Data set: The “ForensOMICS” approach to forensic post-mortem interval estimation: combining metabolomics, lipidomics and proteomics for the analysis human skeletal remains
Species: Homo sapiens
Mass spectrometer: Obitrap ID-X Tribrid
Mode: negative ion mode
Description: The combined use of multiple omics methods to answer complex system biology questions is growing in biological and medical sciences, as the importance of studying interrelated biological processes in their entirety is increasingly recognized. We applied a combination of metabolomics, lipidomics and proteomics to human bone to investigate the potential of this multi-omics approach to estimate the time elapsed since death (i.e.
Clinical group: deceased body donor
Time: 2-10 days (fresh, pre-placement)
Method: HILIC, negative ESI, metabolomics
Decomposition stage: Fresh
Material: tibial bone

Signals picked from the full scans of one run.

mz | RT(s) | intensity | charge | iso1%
955.710 | 540 | 1.5e5 | - | -
685.422 | 540 | 1.3e5 | - | -
895.579 | 540 | 7.7e4 | 1 | 48
1018.763 | 540 | 7.5e4 | - | -
790.403 | 540 | 4.5e4 | - | -
1048.731 | 540 | 4.2e4 | - | -
743.581 | 541 | 2.0e5 | 1 | 56
650.570 | 541 | 1.1e5 | 1 | 49
889.615 | 541 | 1.0e5 | 1 | 51
870.666 | 541 | 6.7e4 | - | -
1097.588 | 541 | 5.6e4 | 1 | 62
833.611 | 541 | 1.7e5 | 1 | 76
1029.601 | 541 | 1.3e5 | 1 | 55
769.621 | 541 | 1.1e5 | 1 | 42
1035.618 | 541 | 7.6e4 | - | -
945.637 | 541 | 7.2e4 | - | -
1166.774 | 541 | 6.4e4 | 1 | 79
883.622 | 541 | 4.4e4 | - | -
883.687 | 542 | 2.0e5 | 1 | 64
842.641 | 542 | 9.5e4 | - | -
825.634 | 542 | 8.3e4 | - | -
879.693 | 542 | 7.4e4 | - | -
838.479 | 542 | 6.2e4 | - | -
827.616 | 542 | 7.7e4 | 1 | 71
980.746 | 543 | 9.7e4 | - | -
922.599 | 543 | 4.9e4 | - | -
1036.622 | 543 | 4.4e4 | - | -
859.626 | 544 | 2.6e5 | 1 | 67
893.669 | 544 | 2.6e5 | - | -
1017.758 | 544 | 1.7e5 | - | -
915.700 | 544 | 1.2e5 | 1 | 63
1124.915 | 544 | 5.1e4 | - | -
832.450 | 544 | 4.7e4 | 1 | 71
841.565 | 545 | 4.6e4 | 1 | 44
970.748 | 545 | 2.4e5 | - | -
629.490 | 545 | 9.6e4 | 1 | 47
898.700 | 545 | 9.1e4 | - | -
959.709 | 545 | 8.4e4 | - | -
1006.763 | 545 | 6.6e4 | - | -
1097.699 | 545 | 6.2e4 | - | -
1012.766 | 545 | 5.9e4 | - | -
1045.824 | 545 | 5.4e4 | 1 | 76
1087.722 | 546 | 1.4e5 | 1 | 56
700.607 | 546 | 7.2e4 | 1 | 56
937.626 | 546 | 6.5e4 | - | -
1009.704 | 546 | 6.4e4 | 1 | 74
683.526 | 547 | 2.3e5 | 1 | 50
1081.706 | 547 | 1.4e5 | 1 | 77
706.597 | 547 | 4.8e4 | - | -
658.508 | 547 | 4.3e4 | - | -
529.460 | 547 | 4.2e4 | - | -
682.526 | 548 | 1.1e5 | - | -
977.643 | 548 | 5.0e4 | - | -
880.659 | 548 | 1.3e5 | 1 | 57
1011.760 | 548 | 1.0e5 | - | -
977.880 | 548 | 6.4e4 | - | -
1005.765 | 548 | 5.6e4 | - | -
841.638 | 549 | 1.7e5 | - | -
1037.734 | 549 | 8.1e4 | - | -
1061.743 | 549 | 1.6e5 | 1 | 83
759.613 | 549 | 6.8e4 | - | -
962.733 | 549 | 4.4e4 | - | -
827.616 | 550 | 7.5e4 | - | -
1103.712 | 550 | 5.8e4 | - | -
726.623 | 550 | 2.5e5 | 1 | 57
867.653 | 550 | 2.4e5 | 1 | 64
957.726 | 550 | 2.1e5 | - | -
1010.755 | 550 | 2.0e5 | - | -
1017.715 | 550 | 1.3e5 | - | -
844.637 | 550 | 1.1e5 | 1 | 35
922.657 | 550 | 1.0e5 | - | -
955.647 | 550 | 9.3e4 | - | -
921.596 | 550 | 7.6e4 | 1 | 57
626.571 | 550 | 7.5e4 | 1 | 61
911.676 | 550 | 7.4e4 | - | -
1123.911 | 550 | 7.2e4 | 1 | 89
927.613 | 550 | 6.4e4 | 1 | 43
1026.759 | 550 | 5.2e4 | - | -
909.700 | 550 | 4.6e4 | - | -
843.669 | 550 | 4.5e4 | - | -
1071.842 | 550 | 4.4e4 | - | -
723.613 | 550 | 4.3e4 | - | -
1015.740 | 551 | 2.3e5 | - | -
1013.725 | 551 | 1.2e5 | - | -
979.706 | 551 | 7.6e4 | 1 | 34
708.544 | 551 | 5.9e4 | - | -
960.713 | 551 | 4.7e4 | - | -
1036.732 | 552 | 1.7e5 | - | -
696.613 | 552 | 1.4e5 | 1 | 47
1023.759 | 552 | 8.3e4 | - | -
1049.782 | 552 | 5.3e4 | 1 | 71
716.594 | 552 | 5.1e4 | 1 | 66
767.579 | 552 | 4.9e4 | - | -
596.560 | 552 | 7.9e4 | 1 | 55
927.681 | 553 | 1.6e5 | 1 | 53
749.628 | 553 | 9.1e4 | - | -
1063.753 | 553 | 5.1e4 | - | -
1002.764 | 553 | 2.3e5 | - | -
893.669 | 553 | 1.9e5 | - | -
1004.720 | 553 | 1.4e5 | - | -
896.641 | 553 | 1.2e5 | 1 | 55
818.623 | 553 | 5.8e4 | 1 | 71
916.705 | 553 | 5.8e4 | - | -
1024.766 | 553 | 5.6e4 | - | -
1065.725 | 555 | 9.6e4 | 1 | 53
977.880 | 555 | 4.6e4 | - | -
750.630 | 555 | 4.4e4 | - | -
901.663 | 555 | 1.1e5 | 1 | 51
1033.711 | 555 | 1.1e5 | 1 | 72
1011.706 | 555 | 4.2e4 | - | -
956.713 | 556 | 1.0e5 | - | -
1107.721 | 556 | 1.0e5 | 1 | 77
1018.720 | 556 | 8.8e4 | - | -
840.563 | 556 | 8.6e4 | - | -
969.175 | 556 | 4.7e4 | - | -
960.103 | 556 | 4.4e4 | - | -
1059.728 | 557 | 9.8e4 | 1 | 78
677.582 | 557 | 5.9e4 | - | -
930.614 | 557 | 5.1e4 | - | -
1113.736 | 557 | 1.2e5 | 1 | 58
879.693 | 557 | 6.6e4 | - | -
1091.739 | 557 | 4.8e4 | 1 | 86
1089.726 | 557 | 4.2e4 | - | -
706.558 | 558 | 1.4e5 | 1 | 39
674.607 | 558 | 1.2e5 | 1 | 50
700.607 | 558 | 8.9e4 | 1 | 42
729.613 | 558 | 8.2e4 | - | -
752.548 | 558 | 7.3e4 | - | -
820.559 | 558 | 4.6e4 | - | -
592.563 | 558 | 4.4e4 | - | -
804.579 | 559 | 1.6e5 | 1 | 64
644.594 | 559 | 6.9e4 | - | -
1043.734 | 559 | 1.5e5 | 1 | 64
730.616 | 560 | 4.4e4 | - | -
779.638 | 560 | 7.4e4 | 1 | 53
975.629 | 561 | 1.1e5 | 1 | 61
703.597 | 561 | 5.3e4 | 1 | 51
835.645 | 561 | 5.0e4 | 1 | 66
732.574 | 562 | 1.7e5 | 1 | 70
981.645 | 562 | 1.0e5 | 1 | 51
778.563 | 562 | 9.4e4 | 1 | 53
785.647 | 562 | 6.9e4 | - | -
670.597 | 562 | 6.8e4 | - | -
851.658 | 562 | 1.9e5 | 1 | 58
1043.616 | 562 | 5.6e4 | 1 | 56
1049.633 | 562 | 4.5e4 | - | -
955.697 | 564 | 7.8e4 | - | -
757.620 | 564 | 4.8e4 | - | -
1024.763 | 564 | 4.7e4 | - | -
883.713 | 564 | 4.6e4 | - | -
1049.741 | 565 | 4.2e4 | - | -
881.705 | 566 | 1.6e5 | 1 | 55
514.891 | 566 | 1.6e5 | 1 | 10
576.861 | 566 | 1.1e5 | - | -
867.645 | 566 | 1.0e5 | 1 | 75
1018.761 | 566 | 1.0e5 | 1 | 81
811.627 | 566 | 7.9e4 | 1 | 54
830.669 | 566 | 6.9e4 | - | -
492.897 | 566 | 5.5e4 | - | -
1029.788 | 566 | 5.3e4 | - | -
726.385 | 566 | 4.6e4 | - | -
963.749 | 566 | 9.6e4 | 1 | 46
368.888 | 566 | 7.4e4 | - | -
508.874 | 568 | 1.4e5 | - | -
520.908 | 568 | 6.0e4 | - | -
819.669 | 569 | 1.1e5 | 1 | 54
667.605 | 569 | 1.1e5 | - | -
582.878 | 569 | 7.6e4 | - | -
1003.775 | 569 | 2.1e5 | 1 | 64
1006.796 | 569 | 1.5e5 | - | -
452.921 | 569 | 1.1e5 | - | -
436.875 | 569 | 5.7e4 | - | -
1041.717 | 569 | 4.4e4 | - | -
998.734 | 570 | 2.3e5 | - | -
939.748 | 570 | 1.6e5 | 1 | 64
983.755 | 570 | 1.3e5 | - | -
1025.764 | 570 | 9.7e4 | 1 | 72
875.696 | 570 | 6.0e4 | - | -
517.298 | 570 | 4.6e4 | - | -
1075.760 | 570 | 4.5e4 | - | -
740.639 | 570 | 1.5e5 | 1 | 52
778.615 | 570 | 6.0e4 | - | -
723.612 | 570 | 5.8e4 | 1 | 52
1154.711 | 570 | 4.7e4 | 1 | 89
1086.725 | 571 | 1.9e5 | 1 | 63
1033.788 | 571 | 1.4e5 | 1 | 82
700.599 | 571 | 1.3e5 | 1 | 61
749.628 | 571 | 6.8e4 | - | -
1008.711 | 571 | 5.8e4 | - | -
779.637 | 571 | 5.4e4 | - | -
630.557 | 571 | 5.3e4 | - | -
727.619 | 571 | 5.1e4 | 1 | 36
446.904 | 572 | 2.2e5 | - | -
692.617 | 572 | 1.8e5 | 1 | 52
874.695 | 572 | 8.1e4 | - | -
920.675 | 572 | 5.1e4 | - | -
910.656 | 572 | 5.5e4 | - | -
394.261 | 573 | 6.9e4 | - | -
684.612 | 573 | 2.1e5 | 1 | 38
708.612 | 573 | 7.6e4 | - | -
